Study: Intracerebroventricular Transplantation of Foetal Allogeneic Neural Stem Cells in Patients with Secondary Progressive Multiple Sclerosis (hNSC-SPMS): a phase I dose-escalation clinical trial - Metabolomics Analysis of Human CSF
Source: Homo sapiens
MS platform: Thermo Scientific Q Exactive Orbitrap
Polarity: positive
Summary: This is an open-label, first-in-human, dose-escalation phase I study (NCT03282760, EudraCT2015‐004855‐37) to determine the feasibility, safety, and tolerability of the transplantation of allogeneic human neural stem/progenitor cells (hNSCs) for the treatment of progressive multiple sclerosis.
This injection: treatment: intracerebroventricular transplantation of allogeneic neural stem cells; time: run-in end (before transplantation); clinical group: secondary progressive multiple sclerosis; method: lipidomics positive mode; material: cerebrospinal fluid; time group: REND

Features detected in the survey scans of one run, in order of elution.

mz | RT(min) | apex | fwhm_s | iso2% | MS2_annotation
284.029 | 1.89 | 3.3e5 | 12 | - |
463.130 | 1.91 | 1.1e8 | 10 | 25 | C23H22F3N2O3S+
297.082 | 1.91 | 9.5e7 | 7 | - |
223.063 | 1.91 | 8.3e7 | 11 | - |
445.120 | 1.91 | 7.5e7 | 7 | 24 |
299.061 | 1.91 | 3.8e7 | 7 | - |
281.050 | 1.91 | 2.2e7 | 7 | - |
341.108 | 1.91 | 2.1e7 | 9 | 11 |
298.082 | 1.91 | 2.0e7 | 7 | - |
485.112 | 1.91 | 1.5e7 | 10 | 24 |
209.102 | 1.91 | 1.5e7 | 9 | 8 |
225.043 | 1.91 | 1.4e7 | 10 | 10 |
299.079 | 1.91 | 1.3e7 | 7 | 5 |
224.063 | 1.91 | 1.1e7 | 11 | 7 |
429.088 | 1.91 | 9.0e6 | 11 | 21 |
225.060 | 1.91 | 8.3e6 | 11 | 3 |
283.121 | 1.91 | 8.2e6 | 12 | - |
322.077 | 1.91 | 7.5e6 | 7 | - |
300.061 | 1.91 | 7.0e6 | 7 | - |
149.045 | 1.91 | 6.0e6 | 7 | - |
167.055 | 1.91 | 5.9e6 | 7 | 7 |
191.092 | 1.91 | 5.3e6 | 7 | 6 |
301.058 | 1.91 | 4.9e6 | 7 | - |
227.022 | 1.91 | 4.4e6 | 10 | - |
282.050 | 1.91 | 3.8e6 | 7 | - |
248.059 | 1.91 | 3.7e6 | 11 | - |
211.081 | 1.91 | 3.7e6 | 7 | 7 |
190.071 | 1.91 | 3.6e6 | 7 | 9 |
251.149 | 1.91 | 3.6e6 | 7 | 6 |
508.188 | 1.91 | 3.2e6 | 7 | 25 |
283.047 | 1.91 | 3.1e6 | 7 | 4 |
501.086 | 1.91 | 3.1e6 | 10 | 30 |
285.100 | 1.91 | 3.0e6 | 12 | - |
207.032 | 1.91 | 2.6e6 | 11 | 12 |
521.183 | 1.91 | 2.5e6 | 7 | - |
467.124 | 1.91 | 2.4e6 | 10 | 3 |
250.038 | 1.91 | 2.4e6 | 11 | - |
229.001 | 1.91 | 2.3e6 | 11 | - |
151.024 | 1.91 | 2.1e6 | 7 | - |
226.042 | 1.91 | 2.0e6 | 10 | 7 |
283.030 | 1.91 | 2.0e6 | 7 | - |
338.109 | 1.91 | 1.7e6 | 9 | 12 |
287.079 | 1.91 | 1.6e6 | 12 | - |
169.035 | 1.91 | 1.6e6 | 7 | - |
323.077 | 1.91 | 1.4e6 | 7 | - |
210.102 | 1.91 | 1.3e6 | 7 | - |
449.114 | 1.91 | 1.2e6 | 9 | - |
252.017 | 1.91 | 1.2e6 | 11 | - |
192.050 | 1.91 | 1.2e6 | 7 | - |
269.069 | 1.91 | 1.1e6 | 11 | - |
357.140 | 1.91 | 1.0e6 | 10 | 14 |
324.074 | 1.91 | 1.0e6 | 7 | - |
267.090 | 1.91 | 9.4e5 | 12 | - |
359.119 | 1.91 | 9.3e5 | 9 | 13 |
289.059 | 1.91 | 9.1e5 | 9 | - |
193.071 | 1.91 | 9.1e5 | 6 | - |
462.146 | 1.91 | 9.0e5 | 9 | - |
253.128 | 1.91 | 7.4e5 | 9 | - |
227.113 | 1.91 | 7.1e5 | 7 | - |
150.044 | 1.91 | 6.7e5 | 7 | - |
302.058 | 1.91 | 6.6e5 | 7 | - |
168.055 | 1.91 | 6.0e5 | 7 | - |
228.021 | 1.91 | 5.4e5 | 11 | - |
285.009 | 1.91 | 5.3e5 | 12 | - |
192.091 | 1.91 | 5.0e5 | 7 | - |
179.877 | 1.91 | 4.8e5 | 7 | - |
229.019 | 1.91 | 4.5e5 | 10 | - |
230.001 | 1.91 | 3.9e5 | 6 | - |
249.057 | 1.91 | 3.9e5 | 11 | - |
267.034 | 1.91 | 3.9e5 | 7 | - |
343.089 | 1.91 | 3.8e5 | 10 | - |
213.061 | 1.91 | 3.8e5 | 6 | - |
174.040 | 1.91 | 3.5e5 | 6 | - |
243.071 | 1.91 | 3.4e5 | 11 | - |
494.172 | 1.93 | 6.9e6 | 5 | 25 |
477.146 | 1.93 | 2.3e6 | 5 | 24 |
237.079 | 1.93 | 1.8e6 | 9 | - |
540.123 | 1.93 | 8.2e5 | 7 | 27 |
499.128 | 1.93 | 4.1e5 | 5 | - |
352.320 | 1.95 | 9.0e5 | 9 | - |
704.190 | 1.95 | 5.7e5 | 5 | - |
745.218 | 1.95 | 4.7e5 | 6 | 53 |
410.374 | 1.95 | 3.8e5 | 9 | - |
480.157 | 1.98 | 4.3e7 | 10 | 25 |
505.177 | 1.98 | 7.2e6 | 9 | 22 |
415.036 | 1.98 | 3.5e6 | 6 | 17 |
523.185 | 1.98 | 1.1e6 | 10 | 23 |
359.028 | 1.98 | 9.9e5 | 6 | 16 |
489.145 | 1.98 | 9.2e5 | 10 | 19 |
484.151 | 1.98 | 8.9e5 | 11 | - |
507.095 | 1.98 | 8.8e5 | 6 | - |
545.120 | 1.98 | 7.2e5 | 6 | 38 |
486.145 | 1.98 | 6.3e5 | 5 | - |
341.016 | 1.98 | 5.6e5 | 12 | 16 |
391.090 | 1.98 | 3.5e5 | 6 | - |
326.964 | 1.98 | 3.5e5 | 5 | - |
403.127 | 2.00 | 1.5e6 | 6 | 18 |
280.263 | 2.00 | 1.3e6 | 6 | - |
431.068 | 2.00 | 1.2e6 | 6 | 19 |
447.099 | 2.00 | 7.8e5 | 5 | 29 |
547.224 | 2.00 | 5.3e5 | 5 | 29 |
433.137 | 2.00 | 4.8e5 | 6 | - |
475.094 | 2.00 | 4.5e5 | 6 | - |
449.079 | 2.00 | 4.0e5 | 9 | 33 |
420.153 | 2.00 | 3.8e5 | 5 | - |
425.109 | 2.00 | 3.7e5 | 6 | - |
690.140 | 2.02 | 1.4e6 | 6 | 48 |
589.327 | 2.02 | 3.5e5 | 7 | - |
628.194 | 2.06 | 1.5e8 | 5 | 44 |
669.220 | 2.06 | 1.7e7 | 5 | 39 |
611.168 | 2.06 | 5.8e6 | 5 | 39 |
633.149 | 2.06 | 4.5e6 | 5 | - |
593.157 | 2.06 | 4.0e6 | 5 | - |
596.156 | 2.06 | 5.9e5 | 4 | - |
310.310 | 2.06 | 5.7e5 | 6 | - |
674.216 | 2.06 | 4.0e5 | 4 | - |
381.297 | 2.08 | 5.2e6 | 6 | - |
341.305 | 2.08 | 1.4e6 | 6 | - |
558.135 | 2.08 | 1.4e6 | 6 | - |
359.315 | 2.08 | 1.1e6 | 5 | - |
441.305 | 2.08 | 4.7e5 | 4 | - |
563.090 | 2.08 | 4.4e5 | 6 | - |
654.331 | 2.14 | 1.6e6 | 5 | - |
637.304 | 2.14 | 1.2e6 | 6 | - |
256.263 | 2.14 | 1.0e6 | 14 | - |
614.143 | 2.14 | 8.7e5 | 9 | 31 |
695.357 | 2.14 | 7.0e5 | 5 | - |
354.336 | 2.14 | 6.7e5 | 7 | - |
336.326 | 2.14 | 6.4e5 | 7 | - | C22H42NO+
149.023 | 2.14 | 6.3e5 | 4 | - |
412.389 | 2.14 | 5.6e5 | 6 | - |
819.236 | 2.14 | 3.8e5 | 5 | - |
371.101 | 2.16 | 2.8e8 | 7 | 18 |
554.175 | 2.16 | 2.3e8 | 7 | 36 |
537.149 | 2.16 | 4.9e7 | 7 | 32 |
519.139 | 2.16 | 2.4e7 | 7 | 28 |
595.202 | 2.16 | 1.5e7 | 9 | 31 |
568.191 | 2.16 | 1.1e7 | 6 | 32 |
559.131 | 2.16 | 1.0e7 | 10 | 28 |
357.066 | 2.16 | 6.8e6 | 7 | 5 |
415.127 | 2.16 | 6.8e6 | 12 | 18 |
315.093 | 2.16 | 4.9e6 | 7 | - |
375.093 | 2.16 | 2.8e6 | 7 | 2 |
575.105 | 2.16 | 2.7e6 | 10 | 39 |
503.107 | 2.16 | 2.6e6 | 7 | 34 |
224.067 | 2.16 | 1.2e6 | 16 | - |
266.998 | 2.16 | 8.2e5 | 12 | - |
317.089 | 2.16 | 6.1e5 | 7 | - |
341.053 | 2.16 | 5.0e5 | 7 | - |
536.165 | 2.16 | 4.8e5 | 6 | - |
582.207 | 2.18 | 3.1e6 | 11 | 32 |
376.318 | 2.18 | 1.4e6 | 7 | - |
316.092 | 2.18 | 9.1e5 | 7 | - |
353.266 | 2.20 | 2.9e7 | 5 | 3 |
282.279 | 2.20 | 5.9e6 | 6 | 1 |
313.273 | 2.20 | 5.7e6 | 7 | 2 |
331.284 | 2.20 | 3.8e6 | 6 | - |
632.171 | 2.20 | 2.3e6 | 4 | - |
635.128 | 2.20 | 2.3e6 | 5 | 33 |
623.056 | 2.20 | 2.0e6 | 5 | - |
683.543 | 2.20 | 1.7e6 | 5 | - |
523.097 | 2.20 | 1.5e6 | 10 | - |
595.137 | 2.20 | 1.2e6 | 5 | 37 |
618.101 | 2.20 | 1.2e6 | 5 | 37 |
413.275 | 2.20 | 1.2e6 | 9 | 16 |
348.310 | 2.20 | 5.3e5 | 6 | - |
583.154 | 2.20 | 4.5e5 | 6 | 27 |
429.252 | 2.20 | 4.4e5 | 9 | - |
423.214 | 2.20 | 4.3e5 | 6 | - |
369.240 | 2.20 | 4.1e5 | 6 | - |
304.261 | 2.20 | 3.7e5 | 5 | - |
613.145 | 2.20 | 3.6e5 | 4 | - |
483.271 | 2.20 | 3.5e5 | 7 | - |
579.103 | 2.20 | 3.4e5 | 11 | - |
702.213 | 2.24 | 4.1e7 | 5 | 49 |
743.239 | 2.24 | 8.0e6 | 5 | 47 |
707.168 | 2.24 | 1.2e6 | 5 | 45 |
667.176 | 2.24 | 6.7e5 | 4 | - |
695.095 | 2.24 | 6.0e5 | 6 | 56 |
723.142 | 2.24 | 3.9e5 | 4 | 32 |
446.120 | 2.28 | 1.2e7 | 10 | - |
494.172 | 2.28 | 8.6e6 | 5 | 23 |
477.146 | 2.28 | 3.6e6 | 5 | 22 |
448.117 | 2.28 | 2.0e6 | 15 | - |
237.079 | 2.28 | 1.9e6 | 6 | - |
540.124 | 2.28 | 1.0e6 | 9 | 28 |
499.128 | 2.28 | 6.2e5 | 5 | - |
373.081 | 2.28 | 4.9e5 | 10 | - |
525.095 | 2.28 | 3.8e5 | 11 | - |
505.086 | 2.28 | 3.8e5 | 20 | - |
338.341 | 2.30 | 3.1e6 | 7 | 2 |
688.160 | 2.30 | 3.4e5 | 6 | - |
501.086 | 2.32 | 9.5e5 | 6 | 30 |
507.094 | 2.32 | 8.3e5 | 6 | 22 |
480.157 | 2.34 | 3.6e7 | 6 | 25 |
463.130 | 2.34 | 3.4e7 | 7 | 24 |
505.177 | 2.34 | 9.3e6 | 6 | 23 |
429.088 | 2.34 | 6.5e6 | 11 | 22 |
485.112 | 2.34 | 4.8e6 | 6 | 25 |
642.209 | 2.34 | 4.6e6 | 6 | 40 |
